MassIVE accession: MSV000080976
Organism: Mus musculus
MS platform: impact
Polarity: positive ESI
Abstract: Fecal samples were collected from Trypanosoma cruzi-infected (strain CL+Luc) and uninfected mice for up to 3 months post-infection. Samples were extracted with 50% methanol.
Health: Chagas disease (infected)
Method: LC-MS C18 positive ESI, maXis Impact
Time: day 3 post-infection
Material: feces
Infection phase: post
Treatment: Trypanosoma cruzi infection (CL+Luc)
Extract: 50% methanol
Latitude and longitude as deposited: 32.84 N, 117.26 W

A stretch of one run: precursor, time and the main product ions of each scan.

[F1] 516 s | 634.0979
strong (>30%): 117.0968 447.2956 505.3333 389.2512 175.1361 115.0801 371.2456 563.3707 133.0924 631.4135
medium (5-30%): 331.2107 233.1792 313.2008 621.4171 87.0518 255.1599 157.1286 564.3514 506.3349 525.2881 461.2775 477.2807

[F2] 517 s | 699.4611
strong (>30%): 699.4603
medium (5-30%): 117.0974
weak (<5%): 505.3039 175.1374 621.3846 447.2627 389.2512 117.0604 99.0865 670.9581 679.4244 563.3500 670.4516 233.1785 186.1287 89.0651 639.7704 157.1074 133.0924 696.4485 313.2009 389.2110

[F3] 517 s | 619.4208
strong (>30%): 117.0972 389.2548 133.0909 505.3333 175.1387 447.2955 597.3488 563.3735 539.2995 87.0525 99.0860 233.1776 542.3377 481.2643 177.1182 484.2957 571.8620 115.0825
medium (5-30%): 313.1979 255.1624 616.7376 426.2529

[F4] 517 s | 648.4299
strong (>30%): 648.4276 612.4160
medium (5-30%): 612.9175 613.4177 117.0972 447.2956 645.4153 645.0811 645.7493 389.2568 233.1785 175.1383 461.2752
weak (<5%): 403.2388 646.0879 505.3405 157.1265 644.7399 131.0749 331.2137 519.3071 591.0563

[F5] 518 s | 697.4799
strong (>30%): 117.0969 175.1392 447.2631 233.1802 447.2873 679.4277 621.3845 505.3033 670.4692 99.0873 117.0605 563.3383
medium (5-30%): 115.0811 157.1293 389.2534 133.0914 670.9583 157.1091 313.2025 681.4305 255.1620 389.2245

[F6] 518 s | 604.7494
strong (>30%): 447.2939 389.2523 175.1378 437.2403 369.3518 115.0801 505.3348 133.0906 313.1992 433.2634 117.0950 495.2842 157.1282 563.3787 87.0518 188.1074 404.2381 177.1163 233.1788 331.2100 371.2433 99.0853

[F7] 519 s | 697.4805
strong (>30%): 117.0967 175.1397 447.2939 621.3854 670.4650 563.3425 157.1287 505.3014 99.0872 389.2169 447.2637 233.1782 117.0606 389.2541 157.1086 313.2049 679.4263 133.0920 115.0814 331.2150 670.9598
medium (5-30%): 506.2982

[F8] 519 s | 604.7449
strong (>30%): 117.0987 447.2950 389.2516 505.3361 175.1379 313.2030 437.2366 331.2124 433.2654 563.3826 553.3122 462.2851 115.0807 144.0806
medium (5-30%): 601.7107 255.1586 99.0867 491.3148 133.0924 346.1976 89.0667 177.1148

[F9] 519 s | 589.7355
strong (>30%): 117.0977 175.1406 447.2970 389.2523 505.3413 509.2929 393.2106 331.2127 567.3423 313.2057 563.3743 451.2476 371.2387 469.2916 157.1294
medium (5-30%): 440.2744 99.0859 527.3327 157.1105 587.5477 382.2314 255.1607

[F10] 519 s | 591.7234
strong (>30%): 591.7222
medium (5-30%): 447.2946 117.0966 389.2534 175.1387 313.2035 505.3347 393.2148 567.3373 331.2123
weak (<5%): 563.3741 451.2522 448.2975 469.2923 509.2981 89.0673 589.0306 440.2698 390.2552 589.6896 382.2280 440.7721

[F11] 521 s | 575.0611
strong (>30%): 117.0969 175.1363 389.2488 505.3330 447.2930 563.3781 349.1874 331.2120 523.3102 465.2699 407.2231 115.0815 87.0516 133.0911 448.3000 534.3439
medium (5-30%): 371.2451 313.2004 89.0661 363.1624 506.3478 144.0834

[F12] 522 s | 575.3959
strong (>30%): 389.2562 117.0962 447.2959 331.2136 313.2020 505.3329 175.1384 349.1855 407.2291 133.0908 371.2354 563.3730 465.2735 573.3617 87.0513
medium (5-30%): 81.0377 572.3701 186.1303 448.2930 233.1810 390.2643 115.0801

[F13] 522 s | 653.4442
strong (>30%): 133.0913 117.0975 650.4253 89.0664 175.1369 177.1175 595.3973 157.1281 349.1876 595.7314 650.7473 233.1750 405.2495 650.0936 623.3975 377.2171
medium (5-30%): 509.2961 535.3572 505.3347 597.3033 99.0884 447.2747

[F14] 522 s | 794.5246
strong (>30%): 794.5214
medium (5-30%): 117.0971 175.1383
weak (<5%): 389.2567 505.3356 447.2943 99.0881 186.1297 753.4692 157.1083 233.1800 637.3788 695.4238 313.2004 157.1286 579.3342 521.2980 463.2553 103.0464 792.1788 215.1512 347.1716

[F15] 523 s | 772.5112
strong (>30%): 772.5079
medium (5-30%): 175.1380 117.0975
weak (<5%): 233.1787 767.4789 419.2267 447.2952 389.2510 505.3370 709.4373 186.1283 103.0451 157.1268 651.3947 99.0883 361.1854 535.3089 115.0806 593.3518 477.2707 157.1083 563.3811

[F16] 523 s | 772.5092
strong (>30%): 772.5078
medium (5-30%): 117.0970 175.1372
weak (<5%): 447.2941 535.3074 389.2535 477.2724 419.2262 157.1278 709.4350 115.0814 103.0458 186.1278 99.0869 331.2105 505.3359 593.3514 767.4791 233.1777 651.4010 361.1827 313.2003

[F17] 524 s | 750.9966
strong (>30%): 750.9961
medium (5-30%): 747.8221 747.4880 117.0969 748.1576 175.1390 748.4907
weak (<5%): 233.1781 723.4581 389.2538 665.4066 711.9572 433.2392 99.0881 157.1271 447.2931 103.0445 505.3361 607.3657 549.3298 491.2846 563.3759

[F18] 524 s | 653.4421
strong (>30%): 117.0977 447.2971 87.0525 177.1160 175.1392 650.4196 133.0931 157.1292 389.2472 595.7388 166.0982 115.0829 651.4326 595.3954 89.0671 505.3338 305.1534 313.1983 563.3707 650.0824 641.3782 99.0872

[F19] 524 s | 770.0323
strong (>30%): 117.0969 175.1375 233.1789 766.5172 447.2992 157.1277 651.3890 535.3107 767.4747 361.1881 767.0311 709.4313 99.0877 389.2591 593.3493
medium (5-30%): 477.2703 505.3346 186.1294 115.0803 205.1105 176.1441 157.1090

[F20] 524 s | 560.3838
strong (>30%): 389.2515 117.0970 313.2056 505.3391 371.2422 447.2836 479.2858 454.2900 331.2151 506.3488
medium (5-30%): 429.2860 421.2439 184.8938 425.2623 515.3205 305.1617 133.0910 498.7987 537.3384

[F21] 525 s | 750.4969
strong (>30%): 750.4951
medium (5-30%): 747.8192 747.4895 748.1581 117.0968
weak (<5%): 748.4895 175.1372 389.2544 447.2953 549.3264 433.2426 491.2833 157.1263 607.3702 723.4521 665.4072 157.1095 748.8192 103.0455 233.1803 99.0862 563.3720

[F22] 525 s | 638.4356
strong (>30%): 117.0970 175.1384 133.0914 115.0827 635.4077 447.2929 177.1173 389.2480 99.0871 331.2120 371.2422 157.1285 89.0668 505.3306 636.0687 87.0514 580.7238
medium (5-30%): 635.7426 636.4048 539.3102 405.2475 563.3704

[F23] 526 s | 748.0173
strong (>30%): 117.0972 233.1788 745.1812 175.1372 389.2559 103.0459 744.8439 433.2414 99.0865 375.2010 157.1280 723.4492 745.5120 186.1291 505.3340 744.4959 607.3618 115.0819
medium (5-30%): 491.2846 745.8460 563.3796 447.2933

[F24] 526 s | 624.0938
strong (>30%): 622.0305 117.0971 175.1362 447.2965 621.4167
medium (5-30%): 389.2498 505.3372 133.0910 157.1306 620.7337 621.0710 429.2856 509.2563 115.0810 463.2943 233.1813 331.2139 144.0812 89.0676 491.3239 563.3796 549.3548

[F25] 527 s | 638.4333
strong (>30%): 117.0966 447.2960 389.2539 505.3376 175.1380 563.3774 597.3478 133.0913 89.0664 177.1190 313.2032 481.2601 99.0870 157.1275 539.2994 331.2111 636.4126
medium (5-30%): 445.2833 144.0837 506.3408 233.1802 600.3862

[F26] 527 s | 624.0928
strong (>30%): 622.0271 133.0906 175.1381 621.4096 447.2969 389.2544 157.1272 505.3352 117.0979 563.3757
medium (5-30%): 313.2056 611.3645 620.7299 115.0819 233.1821 553.3288 177.1175 495.2774 469.2746 331.2089 527.3269 535.3483

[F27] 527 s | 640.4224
strong (>30%): 640.4209
medium (5-30%): 447.2972 389.2542 117.0977 175.1384 505.3423 133.0908 313.2023 563.3787 426.2542 484.2998 144.0827
weak (<5%): 597.3515 331.2138 621.4214 115.0826 637.4042 513.3157 89.0665 157.1257 233.1750 481.2610

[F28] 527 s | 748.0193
strong (>30%): 744.5107 175.1374 745.5127 117.0967 745.1786 744.8440 157.1282 186.1298 108.0921 549.3220 723.4460 447.2936 745.0058 744.0012 389.2545 99.0860 491.2854 563.3801 87.0499 607.3724 665.4101 433.2390

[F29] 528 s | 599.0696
strong (>30%): 596.3937 596.0602 596.7266
medium (5-30%): 597.0616 117.0979 447.2962 175.1378 563.3760 363.1676 389.2529 115.0806 313.1991 537.2929 425.2433 597.3984 505.3412 331.2125 454.2621 396.2284 448.2961 483.2875 390.2564

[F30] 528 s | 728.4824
strong (>30%): 728.4817
medium (5-30%): 117.0967
weak (<5%): 175.1384 389.2154 447.2984 389.2534 447.2594 699.4874 505.3008 99.0876 621.3842 679.4209 157.1274 233.1792 563.3423 563.3788 117.0607 703.7883 505.3351 115.0819 133.0930 331.2092

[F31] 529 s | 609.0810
strong (>30%): 117.0967 389.2549 606.3956 133.0920 447.2929 175.1366 393.2111 505.3315 233.1787 563.3791 313.2045 606.0654 371.2430 115.0828
medium (5-30%): 89.0661 509.2949 157.1270 607.0621 331.2116 477.2978 144.0833 391.2402

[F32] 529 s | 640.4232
strong (>30%): 640.4199
medium (5-30%): 117.0962 447.2963 175.1384 389.2514 233.1788 505.3326 563.3755 597.3458 144.0840 481.2634 638.4027 621.4271
weak (<5%): 133.0910 600.3818 638.0666 371.2444 115.0825 539.3054 331.2159 506.3376 177.1183

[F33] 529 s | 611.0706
strong (>30%): 611.0704
medium (5-30%): 447.2949 389.2549 117.0967 505.3344 175.1386 133.0925 313.2016 331.2110 608.3750 609.3728 563.3803 469.2894 393.2112 608.0434
weak (<5%): 233.1810 87.0503 609.0259 567.3452 177.1196 448.2961 527.3383

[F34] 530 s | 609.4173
strong (>30%): 447.2947 389.2510 505.3351 117.0974 393.2125 175.1385 133.0917 567.3367 509.2910 115.0819 498.3165 233.1800 451.2522 313.2029 606.3954
medium (5-30%): 177.1176 440.2741 469.2918 382.2298 144.0835 157.1283 166.0956

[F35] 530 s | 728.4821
strong (>30%): 728.4818
medium (5-30%): 117.0973
weak (<5%): 447.2950 175.1381 389.2534 117.0602 389.2197 233.1780 563.3483 505.3314 505.3010 703.4559 447.2657 679.4313 115.0814 99.0867 186.1275 157.1089 699.9863 704.1279 133.0910 699.4724

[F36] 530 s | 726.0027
strong (>30%): 175.1379 117.0961 389.2536 233.1793 563.3439 699.4829 447.2620 621.3935 389.2170 722.4884 447.2962 505.3253 722.9962 186.1226 87.0500 679.4285 703.8014 117.0606
medium (5-30%): 157.1294 313.2025 115.0807 157.1097

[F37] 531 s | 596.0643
strong (>30%): 596.0601
medium (5-30%): 117.0974 389.2490 447.2913 505.3329 133.0908 313.2029 175.1375 593.3689 563.3716 87.0511 331.2079 349.1866
weak (<5%): 407.2279 115.0812 177.1178 390.2538 99.0880 157.1287 233.1789 448.2951 581.3516

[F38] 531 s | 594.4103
strong (>30%): 389.2539 447.2944 117.0976 175.1368 563.3776 349.1857 505.3332 133.0914 407.2303 591.3828 157.1287
medium (5-30%): 448.2961 506.3359 144.0827 523.3104 591.7190 233.1806 331.2113 465.2677 87.0530 177.1172 195.1156

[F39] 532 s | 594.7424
strong (>30%): 117.0980 447.2904 389.2563 175.1382 505.3343 349.1839 563.3802 133.0923 581.3518 371.2400 115.0819 331.2114
medium (5-30%): 523.3082 313.2054 89.0658 506.3371 592.3734 465.2666 407.2257 157.1081 582.3576 409.2683

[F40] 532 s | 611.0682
strong (>30%): 611.0692
medium (5-30%): 389.2553 447.2960 117.0982 505.3371 313.2022 563.3830 393.2126
weak (<5%): 175.1376 609.0324 567.3368 233.1812 469.2886 331.2135 99.0870 609.3676 382.2269 371.2420 556.3531 608.0505 498.3119 411.2436

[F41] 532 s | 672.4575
strong (>30%): 670.4575
medium (5-30%): 669.4482 669.9509 117.0975 175.1362
weak (<5%): 133.0924 669.7686 87.0518 389.2438 115.0834 667.4327 447.2845

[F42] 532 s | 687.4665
strong (>30%): 117.0970 133.0927 177.1164 115.0821 175.1380 629.7577 684.4428 630.0950 389.2555 157.1294 447.2887 87.0509 233.1772 685.4566 505.3311 563.3855 89.0665 629.4338 99.0867 537.3151 393.2125 437.2399

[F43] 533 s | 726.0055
strong (>30%): 722.4979 117.0975 723.0026
medium (5-30%): 175.1399 505.3330 721.9977 447.2889 389.2546 447.2604 563.3459 233.1801 723.4921 157.1093 115.0821 186.1279 722.7997 703.8001 703.4611 389.2242 157.1258 390.2565 291.2207

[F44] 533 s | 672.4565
strong (>30%): 670.4579
medium (5-30%): 669.4451 669.9547 117.0977 133.0911 87.0516
weak (<5%): 177.1182 89.0661 389.2511 175.1365 157.1293 669.7664 615.0864 614.7484 144.0840 99.0878 115.0813 535.3424 579.3754

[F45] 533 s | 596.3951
strong (>30%): 596.3948
medium (5-30%): 447.2941 505.3337 117.0975 389.2532 563.3764 99.0862 175.1386 331.2092 313.2036 233.1802
weak (<5%): 349.1859 534.3415 89.0664 371.2425 506.3419 418.2588 581.3517 407.2273 133.0925 476.3009 255.1591

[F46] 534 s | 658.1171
strong (>30%): 655.0920 117.0967 133.0911 175.1398 655.4308 389.2530 505.3309 144.0836 447.2955 654.7663 89.0675 563.3770 363.2020 99.0877 87.0511 115.0818 521.3317 157.1246 579.3738 421.2445 418.2551 535.3525

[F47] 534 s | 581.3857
strong (>30%): 581.3843
medium (5-30%): 299.1430 447.2928 389.2549 117.0964 505.3374 175.1384 313.2039 133.0916
weak (<5%): 454.2810 479.2803 331.2104 537.3257 483.3067 512.3282 563.3849 157.1274 363.1994 233.1808 177.1183 173.1034 299.1046

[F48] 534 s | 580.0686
strong (>30%): 389.2530 447.2939 117.0971 175.1376 505.3322 563.3796 331.2124 299.1442 371.2419 305.1615 483.3023 577.0510 363.1982 233.1765 313.2003 479.2846
medium (5-30%): 454.2915 537.3346 396.2423 115.0801 87.0510 429.2880

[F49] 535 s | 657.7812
strong (>30%): 117.0973 655.4296 133.0926 99.0871 655.0956 89.0661 654.7578 175.1365 157.1295 87.0513 115.0828 389.2486 447.2900 144.0832 505.3330 177.1180
medium (5-30%): 535.3487 593.3861 551.3422 435.2594 654.4295 331.2118

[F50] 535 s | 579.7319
strong (>30%): 447.2976 389.2515 117.0969 505.3402 175.1368 563.3747 331.2111 448.2972 454.2913 233.1796 363.1994 537.3260 305.1599 371.2438 313.2034 576.7115 577.3568
medium (5-30%): 299.1401 157.1281 390.2592 87.0515 396.7492

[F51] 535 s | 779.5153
strong (>30%): 779.5156
medium (5-30%): 117.0974 175.1387
weak (<5%): 389.2542 447.2919 186.1289 665.4097 233.1786 723.4550 549.3220 103.0445 607.3686 563.3812 157.1273 505.3378 375.2003 491.2824 99.0868 161.0868 157.1095 433.2482 724.4793

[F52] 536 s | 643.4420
strong (>30%): 640.4180 133.0918 117.0968 175.1386 640.7565 640.0874 99.0862 389.2539 447.3016 157.1269 89.0668 233.1792 177.1166 641.4202 405.2435 637.4108
medium (5-30%): 477.3032 565.3438 505.3320 623.3987 609.3779 87.0506

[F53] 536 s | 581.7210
strong (>30%): 581.7178 299.1427
medium (5-30%): 447.2947 389.2532 117.0970 505.3367 300.1433 313.2019 563.3781 396.2412 175.1357
weak (<5%): 331.2134 390.2552 537.3254 506.3329 371.2450 425.2574 454.7834 99.0865 144.0793 512.3306 363.2029

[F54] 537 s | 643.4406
strong (>30%): 640.4191 175.1382 117.0962 505.3348 640.0830 133.0924 447.2940 563.3760 389.2539 640.7654 621.4203 491.3213 641.4390 99.0877 144.0840 177.1157 433.2791 377.2168 233.1820 331.2114 157.1292
medium (5-30%): 595.3751

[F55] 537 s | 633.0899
strong (>30%): 630.4162 630.0833 630.7515
medium (5-30%): 631.0842 631.4169 117.0975 505.3392 447.2921 389.2539 175.1385 629.7365
weak (<5%): 447.2637 563.3732 630.6807 133.0925 331.2101 89.0673 630.3365 87.0515 407.1916 563.3432 177.1182

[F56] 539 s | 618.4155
strong (>30%): 615.4051 615.7411 616.0776 616.4108
medium (5-30%): 389.2563 447.2986 117.0966 616.7398 175.1385 563.3781 363.1639 233.1802 99.0872 133.0924 505.3322 157.1274 567.3371
weak (<5%): 103.0453 313.2021 537.3018 87.0480 115.0815

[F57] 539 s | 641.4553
strong (>30%): 117.0970 447.2976 389.2540 175.1380 505.3398 563.3808 233.1796 639.4142 433.2690 621.4192 549.3555 144.0812 133.0926 611.3660 639.6611 313.2041 448.3001 491.3056 331.2177 638.3858 639.7491 404.2383

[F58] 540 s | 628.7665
strong (>30%): 447.2955 505.3323 117.0969 389.2556 133.0911 175.1370 563.3764 625.4008 89.0659 625.7378 621.4217 331.2094 177.1167 567.3362 99.0869 393.2116 87.0516 429.2758
medium (5-30%): 233.1772 349.1839 371.2417 313.2026

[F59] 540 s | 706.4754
strong (>30%): 706.4712 184.0774
medium (5-30%): 117.0965 670.4560 133.0927 703.4592 99.0878 175.1370 157.1274 389.2518 670.9623 447.2923 697.4323 89.0666 233.1819 519.3134 305.1621 667.4335 703.7966 505.3307 621.4186 115.0808

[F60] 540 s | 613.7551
strong (>30%): 611.3921 611.8896 117.0972 389.2539 447.2895
medium (5-30%): 133.0914 610.7347 175.1379 563.3710 611.0616 505.3326 89.0662 99.0876 349.1826 115.0838 581.3528 535.3412 609.3781 87.0524 595.3360 331.2142 611.7366
